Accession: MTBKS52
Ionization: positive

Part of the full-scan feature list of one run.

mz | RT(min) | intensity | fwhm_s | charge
547.506 | 17.57 | 1.8e1 | 4 | -
519.472 | 17.57 | 1.4e1 | 3 | -
607.598 | 17.58 | 3.6e1 | 3 | -
557.478 | 17.58 | 2.1e1 | 5 | -
170.099 | 17.58 | 1.3e1 | 6 | -
485.383 | 17.58 | 8.1e0 | 5 | -
399.327 | 17.59 | 1.8e1 | 5 | -
672.659 | 17.60 | 3.3e1 | 5 | -
443.343 | 17.60 | 2.1e1 | 4 | -
730.719 | 17.60 | 2.0e1 | 4 | -
560.518 | 17.61 | 3.4e1 | 8 | -
686.658 | 17.61 | 3.0e1 | 6 | -
546.496 | 17.61 | 2.4e1 | 4 | -
575.541 | 17.61 | 2.3e1 | 2 | -
487.378 | 17.61 | 1.8e1 | 4 | -
197.981 | 17.61 | 1.3e1 | 3 | -
711.659 | 17.61 | 1.1e1 | 3 | -
682.648 | 17.61 | 3.0e1 | 4 | -
877.839 | 17.61 | 1.7e1 | 5 | -
597.604 | 17.62 | 2.8e1 | 5 | -
326.885 | 17.62 | 2.6e1 | 6 | -
141.146 | 17.62 | 1.1e1 | 3 | -
588.547 | 17.63 | 3.7e1 | 4 | -
401.952 | 17.63 | 3.3e1 | 12 | -
628.586 | 17.63 | 3.0e1 | 8 | -
705.675 | 17.63 | 2.3e1 | 3 | -
555.560 | 17.63 | 2.2e1 | 6 | -
558.518 | 17.63 | 2.1e1 | 4 | -
102.095 | 17.63 | 1.8e1 | 6 | -
735.788 | 17.63 | 1.3e1 | 6 | -
551.531 | 17.64 | 2.7e1 | 6 | -
651.688 | 17.64 | 2.0e1 | 7 | -
229.149 | 17.64 | 1.8e1 | 7 | -
339.356 | 17.64 | 1.7e1 | 7 | -
1042.820 | 17.64 | 1.4e1 | 5 | -
501.875 | 17.64 | 1.1e1 | 6 | -
537.920 | 17.65 | 2.9e1 | 7 | -
129.993 | 17.65 | 2.8e1 | 11 | -
605.903 | 17.65 | 2.8e1 | 4 | -
498.523 | 17.65 | 2.0e1 | 10 | -
468.452 | 17.65 | 9.1e0 | 7 | -
599.544 | 17.66 | 2.9e1 | 3 | -
583.600 | 17.66 | 2.4e1 | 6 | -
544.481 | 17.66 | 1.5e1 | 10 | -
770.856 | 17.66 | 4.2e1 | 6 | -
607.603 | 17.66 | 3.4e1 | 3 | -
625.636 | 17.66 | 2.6e1 | 5 | -
572.509 | 17.66 | 1.9e1 | 2 | -
752.732 | 17.66 | 1.4e1 | 5 | -
565.560 | 17.67 | 3.5e1 | 4 | -
579.565 | 17.67 | 3.2e1 | 4 | -
639.666 | 17.67 | 2.2e1 | 6 | -
609.471 | 17.68 | 4.2e1 | 6 | -
469.934 | 17.68 | 3.9e1 | 9 | -
658.646 | 17.68 | 3.0e1 | 4 | -
906.855 | 17.68 | 1.9e1 | 6 | -
617.578 | 17.69 | 3.6e1 | 5 | -
553.557 | 17.69 | 3.2e1 | 8 | -
696.666 | 17.69 | 2.4e1 | 4 | -
145.990 | 17.69 | 2.3e1 | 5 | -
544.500 | 17.69 | 2.0e1 | 5 | -
480.450 | 17.69 | 1.8e1 | 3 | -
273.176 | 17.70 | 3.6e1 | 8 | -
693.657 | 17.70 | 2.4e1 | 5 | -
685.644 | 17.70 | 1.9e1 | 4 | -
467.441 | 17.70 | 1.0e1 | 5 | -
495.486 | 17.71 | 1.1e1 | 6 | -
589.557 | 17.72 | 4.3e1 | 9 | -
619.597 | 17.72 | 4.2e1 | 6 | -
539.536 | 17.72 | 2.8e1 | 3 | -
708.661 | 17.72 | 2.0e1 | 3 | -
610.479 | 17.72 | 1.9e1 | 8 | -
406.334 | 17.72 | 1.8e1 | 5 | -
834.713 | 17.72 | 1.1e1 | 7 | -
170.106 | 17.72 | 9.6e0 | 4 | -
630.778 | 17.72 | 9.1e0 | 4 | -
554.579 | 17.72 | 4.3e1 | 4 | -
526.536 | 17.72 | 3.5e1 | 8 | -
640.628 | 17.72 | 3.4e1 | 5 | -
522.506 | 17.72 | 2.9e1 | 6 | -
570.608 | 17.72 | 2.0e1 | 6 | -
611.526 | 17.72 | 1.9e1 | 7 | -
563.534 | 17.73 | 3.6e1 | 8 | -
645.621 | 17.73 | 3.2e1 | 6 | -
522.515 | 17.73 | 3.0e1 | 5 | -
586.544 | 17.73 | 2.8e1 | 6 | -
740.701 | 17.73 | 1.8e1 | 4 | -
723.680 | 17.73 | 1.2e1 | 5 | -
259.162 | 17.73 | 1.2e1 | 4 | -
751.695 | 17.73 | 9.1e0 | 5 | -
157.092 | 17.73 | 8.1e0 | 7 | -
577.558 | 17.74 | 4.1e1 | 7 | -
678.686 | 17.74 | 3.9e1 | 4 | -
670.637 | 17.74 | 3.1e1 | 6 | -
523.509 | 17.74 | 2.5e1 | 4 | -
605.901 | 17.74 | 2.0e1 | 4 | -
559.505 | 17.74 | 1.8e1 | 5 | -
304.980 | 17.74 | 1.6e1 | 6 | -
688.661 | 17.75 | 3.9e1 | 8 | -
692.723 | 17.75 | 2.8e1 | 3 | -
585.507 | 17.75 | 2.2e1 | 5 | -
541.552 | 17.75 | 2.2e1 | 4 | -
124.089 | 17.75 | 1.3e1 | 3 | -
565.550 | 17.76 | 4.3e1 | 8 | -
633.614 | 17.76 | 3.9e1 | 3 | -
510.510 | 17.76 | 3.7e1 | 5 | -
686.646 | 17.76 | 3.4e1 | 5 | -
546.495 | 17.76 | 3.0e1 | 4 | -
537.521 | 17.76 | 2.7e1 | 4 | -
758.735 | 17.76 | 1.9e1 | 3 | -
647.627 | 17.77 | 3.3e1 | 8 | -
643.601 | 17.77 | 3.2e1 | 15 | -
659.629 | 17.77 | 3.0e1 | 4 | -
520.487 | 17.77 | 2.6e1 | 3 | -
547.503 | 17.77 | 2.2e1 | 6 | -
496.491 | 17.77 | 2.2e1 | 6 | -
173.091 | 17.77 | 1.4e1 | 4 | -
649.659 | 17.77 | 3.8e1 | 5 | -
531.460 | 17.77 | 2.8e1 | 4 | -
684.635 | 17.77 | 2.7e1 | 4 | -
535.493 | 17.77 | 2.7e1 | 4 | -
557.484 | 17.77 | 2.2e1 | 3 | -
688.671 | 17.78 | 4.0e1 | 6 | -
504.738 | 17.82 | 2.4e1 | 4 | -
520.727 | 17.83 | 3.2e1 | 3 | -
158.009 | 17.83 | 2.4e1 | 4 | -
669.611 | 17.83 | 2.0e1 | 3 | -
139.933 | 17.83 | 3.9e1 | 3 | -
370.843 | 17.84 | 3.6e1 | 6 | -
178.998 | 17.84 | 3.0e1 | 3 | -
145.938 | 17.87 | 3.3e1 | 5 | -
124.960 | 17.87 | 1.3e1 | 5 | -
458.733 | 17.88 | 2.0e1 | 3 | -
108.962 | 17.88 | 1.2e1 | 4 | -
293.862 | 17.88 | 3.9e1 | 4 | -
160.984 | 17.88 | 1.1e1 | 5 | -
462.836 | 17.89 | 1.0e1 | 5 | -
223.993 | 17.90 | 3.5e1 | 4 | -
156.976 | 17.90 | 3.0e1 | 4 | -
129.962 | 17.91 | 2.1e1 | 6 | -
109.026 | 17.91 | 1.6e1 | 6 | -
300.909 | 17.92 | 3.0e1 | 5 | -
180.995 | 17.92 | 2.4e1 | 4 | -
508.720 | 17.92 | 1.3e1 | 4 | -
167.987 | 17.92 | 1.0e1 | 5 | -
110.524 | 17.93 | 3.8e1 | 14 | -
163.999 | 17.93 | 2.8e1 | 10 | -
137.967 | 17.93 | 1.3e1 | 6 | -
298.897 | 17.93 | 1.1e1 | 4 | -
512.840 | 17.94 | 3.2e1 | 4 | -
146.978 | 17.94 | 2.8e1 | 5 | -
199.996 | 17.94 | 1.8e1 | 4 | -
330.809 | 17.94 | 1.4e1 | 3 | -
161.469 | 17.94 | 5.1e0 | 4 | -
144.990 | 17.95 | 3.9e1 | 8 | -
126.972 | 17.95 | 2.7e1 | 8 | -
140.999 | 17.95 | 2.0e1 | 3 | -
127.970 | 17.95 | 1.8e1 | 3 | -
117.938 | 17.95 | 1.4e1 | 3 | -
102.096 | 17.96 | 1.7e1 | 9 | -
148.476 | 17.96 | 1.3e1 | 6 | -
190.983 | 17.96 | 7.1e0 | 4 | -
276.909 | 17.97 | 3.1e1 | 3 | -
494.825 | 17.98 | 4.2e1 | 6 | -
145.935 | 17.98 | 3.0e1 | 4 | -
136.466 | 17.98 | 1.5e1 | 3 | -
146.982 | 17.99 | 2.3e1 | 4 | -
109.023 | 17.99 | 1.8e1 | 13 | -
304.901 | 17.99 | 3.9e1 | 8 | -
525.714 | 17.99 | 2.0e1 | 5 | 1
288.907 | 17.99 | 1.8e1 | 5 | -
291.872 | 17.99 | 1.7e1 | 7 | -
640.663 | 17.99 | 5.1e0 | 3 | -
101.513 | 17.99 | 5.1e0 | 4 | -
371.801 | 18.00 | 1.1e1 | 4 | -
183.994 | 18.01 | 4.1e1 | 11 | -
305.913 | 18.02 | 2.6e1 | 3 | -
127.462 | 18.02 | 1.8e1 | 6 | -
598.646 | 18.02 | 9.1e0 | 6 | -
133.932 | 18.02 | 9.0e0 | 5 | -
187.959 | 18.02 | 7.1e0 | 5 | -
244.879 | 18.03 | 2.5e1 | 5 | -
285.897 | 18.03 | 2.3e1 | 3 | -
112.962 | 18.04 | 3.1e1 | 6 | -
480.726 | 18.04 | 2.9e1 | 5 | -
597.650 | 18.04 | 2.1e1 | 3 | -
300.920 | 18.04 | 1.8e1 | 5 | -
148.471 | 18.04 | 1.3e1 | 3 | -
238.377 | 18.05 | 1.8e1 | 8 | -
293.880 | 18.05 | 1.6e1 | 5 | -
105.968 | 18.05 | 1.0e1 | 6 | -
276.905 | 18.05 | 3.3e1 | 5 | -
334.882 | 18.05 | 1.7e1 | 4 | -
124.960 | 18.05 | 8.3e0 | 6 | -
196.005 | 18.05 | 4.1e0 | 4 | -
153.009 | 18.06 | 1.8e1 | 3 | -
338.858 | 18.06 | 1.1e1 | 2 | -
202.020 | 18.06 | 1.1e1 | 6 | -
117.937 | 18.06 | 1.0e1 | 4 | -
121.966 | 18.06 | 6.1e0 | 4 | -
